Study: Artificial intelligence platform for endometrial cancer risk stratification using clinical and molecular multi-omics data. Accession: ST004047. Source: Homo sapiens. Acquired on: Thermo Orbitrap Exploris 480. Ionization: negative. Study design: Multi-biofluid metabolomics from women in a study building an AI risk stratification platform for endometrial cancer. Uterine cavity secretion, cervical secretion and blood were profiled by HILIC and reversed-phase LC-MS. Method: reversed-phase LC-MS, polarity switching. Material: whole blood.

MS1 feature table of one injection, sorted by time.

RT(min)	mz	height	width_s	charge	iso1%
8.16	277.144	3.8e6	4	1	21
8.16	543.272	2.4e6	3	1	31
8.16	606.281	2.2e6	4	1	28
8.16	265.181	1.4e6	5	1	23
8.16	469.333	1.2e6	4	-	-
8.16	315.163	7.6e5	4	-	-
8.16	596.334	6.4e5	3	-	-
8.16	443.317	6.3e5	6	-	-
8.16	519.332	5.6e5	8	-	-
8.17	319.228	3.8e6	4	1	28
8.17	684.348	3.6e6	3	1	35
8.17	840.575	3.4e6	3	1	46
8.17	578.301	3.3e6	9	-	-
8.17	251.165	2.1e6	3	-	-
8.17	552.274	1.6e6	3	-	-
8.17	580.301	1.1e6	3	-	-
8.17	471.311	7.3e5	4	-	-
8.17	592.266	6.5e5	3	-	-
8.17	423.311	5.5e5	4	-	-
8.18	269.212	5.9e6	3	1	23
8.18	89.024	4.6e6	24	-	-
8.18	296.231	2.7e6	5	-	-
8.18	499.364	7.2e5	16	-	-
8.19	1121.678	6.3e6	5	1	55
8.19	269.628	1.5e6	5	-	-
8.19	483.312	1.3e6	6	-	-
8.19	338.242	1.1e6	13	-	-
8.19	111.009	6.2e5	13	-	-
8.19	425.290	5.7e5	19	-	-
8.20	369.265	2.9e6	4	1	24
8.20	468.273	2.0e6	3	-	-
8.20	556.299	1.9e6	6	-	-
8.20	361.275	1.7e6	4	-	-
8.20	816.575	1.5e6	4	1	72
8.20	540.263	9.1e5	6	-	-
8.20	425.327	8.6e5	3	-	-
8.20	291.109	7.0e5	3	-	-
8.21	519.272	5.6e6	4	1	29
8.21	554.301	4.6e6	6	-	-
8.21	897.573	2.7e6	5	1	40
8.21	224.069	2.6e6	5	-	-
8.21	1023.640	1.9e6	4	-	-
8.21	497.348	1.7e6	13	-	-
8.21	375.290	1.6e6	3	-	-
8.21	678.307	1.5e6	5	-	-
8.21	608.356	1.2e6	4	1	46
8.21	469.316	1.1e6	6	-	-
8.21	121.966	1.0e6	4	-	-
8.21	640.362	9.9e5	5	-	-
8.21	144.588	9.2e5	4	-	-
8.21	634.407	8.3e5	4	-	-
8.21	1179.678	7.7e5	6	-	-
8.21	122.077	6.6e5	4	-	-
8.21	242.176	6.5e5	7	-	-
8.21	194.883	6.1e5	11	-	-
8.22	271.228	5.8e6	4	1	21
8.22	134.895	4.6e6	26	-	-
8.22	191.020	4.1e6	12	-	-
8.22	433.236	1.6e6	4	-	-
8.22	1083.661	1.2e6	5	1	77
8.22	457.333	1.2e6	4	1	41
8.22	459.251	1.1e6	4	-	-
8.22	126.079	8.1e5	4	-	-
8.22	489.728	7.1e5	5	-	-
8.22	636.261	6.2e5	6	-	-
8.22	357.183	6.0e5	11	-	-
8.24	395.280	1.1e6	9	-	-
8.24	557.302	7.8e5	5	-	-
8.24	415.225	6.2e5	4	-	-
8.24	514.292	5.5e5	6	-	-
8.25	628.361	5.0e6	5	1	34
8.25	554.325	4.2e6	5	1	29
8.25	716.487	4.0e6	4	1	44
8.25	528.273	3.6e6	3	-	-
8.25	521.348	3.3e6	4	1	53
8.25	1059.662	1.4e6	3	-	-
8.25	241.217	1.3e6	3	-	-
8.25	600.203	1.0e6	3	-	-
8.25	766.501	7.3e5	3	-	-
8.26	543.390	2.2e6	4	-	-
8.26	198.158	1.8e6	4	-	-
8.26	595.385	1.0e6	3	1	48
8.26	189.128	9.7e5	3	-	-
8.26	367.249	8.7e5	12	-	-
8.26	646.332	6.9e5	7	-	-
8.26	483.728	6.9e5	5	-	-
8.26	279.158	6.2e5	3	-	-
8.27	660.349	3.1e6	7	1	36
8.27	512.960	3.0e6	4	-	-
8.27	968.585	2.5e6	3	1	59
8.27	433.296	2.4e6	8	1	42
8.27	357.264	1.8e6	4	-	-
8.27	582.281	1.7e6	3	-	-
8.27	203.180	1.4e6	4	-	-
8.27	74.025	1.4e6	50	-	-
8.27	585.255	1.2e6	3	-	-
8.27	512.249	1.2e6	3	-	-
8.27	543.305	1.0e6	3	-	-
8.27	251.238	5.9e5	9	-	-
8.28	349.238	5.3e6	9	-	-
8.28	457.316	4.6e6	5	1	27
8.28	235.170	2.9e6	3	1	16
8.28	293.248	1.7e6	4	-	-
8.28	84.991	1.0e6	3	-	-
8.29	337.238	4.6e6	17	-	-
8.29	490.294	8.5e5	3	-	-
8.29	607.457	5.6e5	4	-	-
8.30	558.281	5.9e6	5	1	29
8.30	953.562	5.0e6	3	1	54
8.30	576.203	3.2e6	4	1	29
8.30	471.348	2.7e6	5	1	31
8.30	975.544	2.2e6	3	1	62
8.30	249.150	8.5e5	3	-	-
8.30	196.038	8.0e5	5	-	-
8.30	119.071	7.4e5	3	-	-
8.31	325.238	5.6e6	9	1	22
8.31	561.255	5.2e6	4	1	26
8.31	405.264	4.4e6	4	1	31
8.31	121.029	3.7e6	62	-	-
8.31	483.369	2.3e6	8	1	30
8.31	544.265	2.0e6	3	-	-
8.31	534.235	1.0e6	5	1	48
8.31	577.374	8.7e5	5	-	-
8.31	1045.625	7.1e5	3	-	-
8.31	210.848	6.9e5	9	-	-
8.31	178.859	5.9e5	7	-	-
8.31	510.253	5.7e5	13	-	-
8.31	397.205	5.6e5	12	-	-
8.32	387.254	3.6e6	8	-	-
8.32	375.254	2.4e6	4	1	22
8.32	350.242	1.2e6	9	-	-
8.32	287.612	1.0e6	8	-	-
8.32	349.148	7.2e5	8	-	-
8.32	448.307	6.4e5	13	-	-
8.32	340.162	5.9e5	9	-	-
8.32	174.861	5.8e5	15	-	-
8.32	464.314	5.8e5	7	-	-
8.32	262.620	5.6e5	12	-	-
8.32	512.269	5.5e5	5	-	-
8.32	206.851	5.4e5	11	-	-
8.33	299.223	3.3e6	3	1	14
8.33	305.173	2.7e6	3	-	-
8.33	742.502	2.1e6	3	1	39
8.33	283.137	7.0e5	5	-	-
8.33	212.849	6.9e5	40	-	-
8.33	379.050	6.8e5	9	-	-
8.35	566.346	6.0e6	4	1	31
8.35	492.309	5.4e6	4	1	38
8.35	407.280	3.2e6	8	-	-
8.35	161.914	1.2e6	10	-	-
8.35	569.320	7.3e5	3	-	-
8.35	267.233	7.0e5	5	-	-
8.36	293.212	4.1e6	4	1	24
8.36	477.321	2.2e6	25	-	-
8.36	840.575	9.6e5	9	1	57
8.36	388.257	8.4e5	10	-	-
8.36	285.207	6.9e5	9	-	-
8.36	443.317	6.2e5	7	-	-
8.36	100.040	5.5e5	15	-	-
8.37	590.346	5.7e6	3	1	30
8.37	305.248	5.3e6	3	1	20
8.37	580.317	2.3e6	3	-	-
8.37	361.238	1.7e6	17	1	29
8.37	686.364	1.7e6	3	-	-
8.37	545.288	9.4e5	3	-	-
8.37	329.170	6.8e5	5	-	-
8.37	1123.692	6.6e5	4	-	-
8.38	409.296	2.2e6	5	1	26
8.38	380.257	2.0e6	5	-	-
8.38	317.248	1.2e6	5	-	-
8.39	1099.694	3.5e6	3	1	54
8.39	971.610	1.5e6	3	-	-
8.39	327.218	1.2e6	5	-	-
8.39	858.585	1.2e6	5	1	37
8.39	437.290	7.1e5	6	-	-
8.39	423.275	6.2e5	12	-	-
8.40	480.355	1.5e6	4	-	-
8.40	239.165	8.9e5	3	-	-
8.40	135.895	7.1e5	5	-	-
8.40	1073.677	6.9e5	5	-	-
8.40	1025.636	6.6e5	4	-	-
8.40	116.632	6.3e5	3	-	-
8.40	792.573	5.6e5	3	-	-
8.41	485.327	5.9e6	7	1	30
8.41	530.302	5.7e6	13	1	25
8.41	718.503	1.7e6	5	1	46
8.41	242.080	1.5e6	4	-	-
8.41	480.263	1.4e6	3	-	-
8.41	375.290	1.3e6	5	-	-
8.41	616.361	1.2e6	5	-	-
8.41	1035.661	1.2e6	4	-	-
8.41	980.658	1.2e6	3	1	51
8.41	464.278	8.0e5	3	-	-
8.42	237.186	3.0e6	3	-	-
8.42	636.349	3.0e6	7	1	34
8.42	471.728	7.3e5	5	-	-
8.42	415.321	6.1e5	11	-	-
8.44	213.186	4.0e6	6	1	12
8.44	385.259	3.4e6	4	1	21
8.44	467.316	3.0e6	3	1	27
8.44	490.330	1.3e6	3	-	-
8.44	564.366	1.2e6	3	1	59
8.44	622.333	6.0e5	5	-	-
8.44	958.672	5.5e5	3	-	-
8.45	351.254	6.4e6	9	1	25
8.45	271.228	5.4e6	4	1	21
8.45	331.264	1.1e6	3	-	-
8.45	325.184	8.8e5	22	-	-
8.45	479.283	6.7e5	3	-	-
8.45	307.264	5.8e5	5	-	-
8.46	294.619	3.3e6	7	2	25
8.46	361.187	2.7e6	3	-	-
8.46	347.171	1.7e6	3	-	-
8.46	997.626	1.3e6	3	1	51
8.46	1021.625	1.2e6	4	-	-
8.46	273.186	1.1e6	3	-	-
8.46	475.342	9.1e5	7	-	-
8.46	345.243	8.2e5	3	-	-
8.46	567.390	7.7e5	10	-	-
8.46	491.336	7.0e5	6	-	-
8.46	630.377	6.4e5	3	-	-
8.46	217.072	5.8e5	3	-	-
8.47	439.343	5.5e6	4	1	25
8.47	469.333	3.3e6	5	1	35
8.47	491.283	3.3e6	4	1	28
8.47	583.336	2.6e6	3	-	-
8.47	566.346	2.5e6	4	-	-
8.47	451.306	1.8e6	9	1	42
8.47	321.243	1.8e6	4	-	-
8.47	343.264	8.9e5	17	-	-
8.47	329.248	8.7e5	5	-	-
8.48	281.248	6.3e6	3	-	-
8.48	269.212	5.3e6	7	1	19
8.48	1075.695	3.0e6	3	-	-
8.48	431.316	2.8e6	3	1	34
8.48	794.589	1.2e6	3	-	-
8.48	204.940	7.5e5	12	-	-
8.48	552.354	6.9e5	3	-	-
8.49	293.212	3.7e6	5	1	15
8.49	281.173	2.8e6	4	-	-
8.49	558.268	2.7e6	3	-	-
8.49	236.105	8.6e5	7	-	-
8.49	976.644	8.4e5	7	-	-
8.49	383.280	7.9e5	17	-	-
8.49	267.158	7.7e5	4	-	-
8.49	1053.654	7.6e5	10	-	-
8.49	433.332	7.0e5	7	-	-
8.49	164.895	6.8e5	8	-	-
8.49	427.306	6.7e5	3	-	-
8.50	366.273	2.3e6	4	-	-
8.50	409.236	1.5e6	6	-	-
8.50	77.168	1.3e6	4	-	-
8.50	503.337	1.2e6	13	-	-
8.50	466.326	7.7e5	12	-	-
8.50	116.744	6.3e5	5	-	-
8.50	120.076	5.8e5	5	-	-
8.51	89.024	5.6e6	10	-	-
8.51	224.069	3.3e6	7	-	-
8.51	460.283	3.3e6	3	1	36
8.51	562.956	2.3e6	3	-	-
8.51	549.379	1.7e6	32	1	53
8.51	584.358	1.5e6	4	-	-
8.51	523.364	1.5e6	21	1	50
8.51	654.307	1.3e6	5	1	56
8.51	421.331	1.0e6	5	-	-
8.51	287.223	9.6e5	5	-	-
8.51	391.225	9.6e5	5	-	-
8.51	138.588	9.5e5	5	-	-
8.51	120.079	7.6e5	5	-	-
8.51	526.382	7.5e5	9	-	-
8.51	134.047	7.4e5	10	-	-
8.51	493.353	5.7e5	16	-	-
8.51	161.894	5.7e5	40	-	-
8.52	518.967	5.6e6	3	-	-
8.52	243.196	3.5e6	3	-	-
8.52	439.306	1.1e6	7	-	-
8.52	116.632	1.0e6	5	-	-
8.52	158.971	6.1e5	7	-	-
8.54	495.272	5.3e6	6	1	32
8.54	505.353	4.6e6	10	1	31
8.54	395.241	1.8e6	5	-	-
8.54	975.638	1.6e6	12	-	-
8.54	1035.662	1.5e6	6	1	69
8.54	610.408	1.3e6	5	-	-
8.54	579.390	1.2e6	3	-	-
8.54	549.289	1.1e6	5	-	-
8.54	421.296	1.1e6	16	-	-
8.54	201.113	1.0e6	3	-	-
8.54	441.322	6.0e5	9	-	-
8.55	183.103	5.5e6	3	-	-
8.55	630.377	1.4e6	3	-	-
8.56	351.163	4.8e6	5	1	24
8.56	760.479	3.6e6	3	1	34
8.56	744.517	2.4e6	3	-	-
8.56	211.134	1.8e6	3	-	-
8.56	327.254	1.7e6	4	-	-
8.56	259.191	7.3e5	3	-	-
8.56	135.895	6.6e5	3	-	-
8.57	115.076	4.9e6	32	-	-
8.57	136.892	1.7e6	6	-	-
8.57	834.586	1.6e6	3	-	-
8.57	358.205	6.0e5	3	-	-
8.58	239.060	3.6e6	4	-	-
8.58	185.118	2.0e6	9	-	-
8.58	435.252	1.5e6	6	-	-
8.58	165.041	1.4e6	5	-	-
8.58	224.028	1.2e6	3	-	-
8.58	319.228	1.1e6	3	-	-
8.58	225.025	8.3e5	3	-	-
8.58	948.613	7.5e5	4	-	-
8.58	1001.653	7.4e5	3	-	-
8.58	610.372	6.7e5	4	-	-
8.58	333.280	6.5e5	7	-	-
8.59	284.223	6.4e6	3	1	16
8.59	786.495	6.0e6	3	1	40
8.59	973.625	5.8e6	4	1	52
8.59	556.317	4.0e6	7	-	-
8.59	521.288	3.0e6	5	1	36
8.59	770.533	2.6e6	3	1	44
8.59	680.324	8.2e5	5	-	-
8.59	642.378	6.7e5	4	-	-
8.59	461.267	6.0e5	3	-	-
8.59	1088.696	5.9e5	3	-	-
8.59	145.092	5.7e5	3	-	-
8.60	551.395	5.8e6	4	1	40
8.60	345.243	2.7e6	3	1	23
8.60	271.228	1.7e6	4	-	-
8.60	405.301	1.1e6	3	-	-
8.60	205.196	1.1e6	4	-	-
8.60	636.423	6.1e5	5	-	-
8.61	746.534	5.4e6	3	1	48
8.61	886.616	3.2e6	4	1	35
8.61	321.280	3.1e6	4	-	-
8.61	299.202	2.3e6	3	-	-
8.61	720.518	2.1e6	5	1	40
8.61	662.365	1.5e6	6	-	-
8.61	947.609	1.4e6	4	-	-
8.61	796.550	1.3e6	3	1	47
8.61	347.259	1.1e6	11	-	-
8.61	397.296	9.9e5	6	-	-
8.61	456.342	8.3e5	6	-	-
8.61	453.301	6.1e5	9	-	-
8.61	552.204	6.1e5	4	-	-
8.61	511.364	5.6e5	9	-	-
8.62	487.342	4.8e6	17	1	37
8.62	325.274	1.9e6	5	-	-
8.62	818.501	1.4e6	5	1	45
8.62	860.601	9.4e5	3	-	-
8.62	219.175	8.0e5	8	-	-
8.62	984.689	7.5e5	5	-	-
8.62	497.290	7.4e5	3	-	-
8.62	428.265	6.3e5	3	-	-
8.64	485.326	3.2e6	5	-	-
8.64	411.290	2.4e6	3	1	36
8.64	417.337	1.9e6	11	-	-
8.64	636.349	6.5e5	9	-	-
8.64	445.332	6.1e5	12	-	-
8.64	328.664	5.7e5	14	-	-
8.65	415.285	2.4e6	20	1	30
8.65	884.601	1.3e6	3	-	-
8.65	263.628	1.2e6	27	-	-
8.65	471.348	9.0e5	11	-	-
8.65	986.703	5.8e5	3	-	-
8.66	115.076	5.7e6	4	-	-
8.66	311.223	3.1e6	4	1	23
8.66	263.201	2.8e6	3	-	-
8.66	598.372	1.7e6	3	1	33
8.66	441.359	1.5e6	4	1	29
8.66	445.369	1.0e6	4	-	-
8.66	527.339	7.1e5	8	-	-
8.67	469.333	4.4e6	4	1	27
8.67	999.640	3.4e6	4	1	57
8.67	419.353	2.6e6	5	1	34
8.67	492.332	2.0e6	5	-	-
8.67	243.196	1.7e6	3	-	-
8.67	560.297	1.3e6	3	-	-
8.68	563.271	2.0e6	4	-	-
8.68	609.352	1.8e6	3	-	-
8.68	537.325	1.4e6	5	-	-
8.68	307.264	1.4e6	5	-	-
8.68	441.322	1.3e6	5	1	24
8.68	578.219	1.3e6	4	-	-
8.68	526.339	1.2e6	5	-	-
8.68	592.362	1.1e6	3	1	48
8.68	987.642	9.4e5	3	-	-
8.68	415.321	8.9e5	5	-	-
8.68	501.379	7.0e5	3	-	-
8.68	483.312	6.4e5	12	-	-
8.68	288.619	5.5e5	7	-	-
8.69	353.179	1.5e6	4	1	18
8.69	237.186	1.5e6	4	-	-
8.69	291.197	1.5e6	4	-	-
8.69	578.346	1.2e6	20	-	-
8.69	840.575	1.0e6	15	-	-
8.69	349.167	9.1e5	9	-	-
8.69	772.550	9.0e5	3	-	-
8.69	503.337	8.6e5	16	-	-
8.69	454.326	8.2e5	10	-	-
8.69	241.217	6.6e5	13	-	-
8.69	422.372	5.6e5	11	-	-
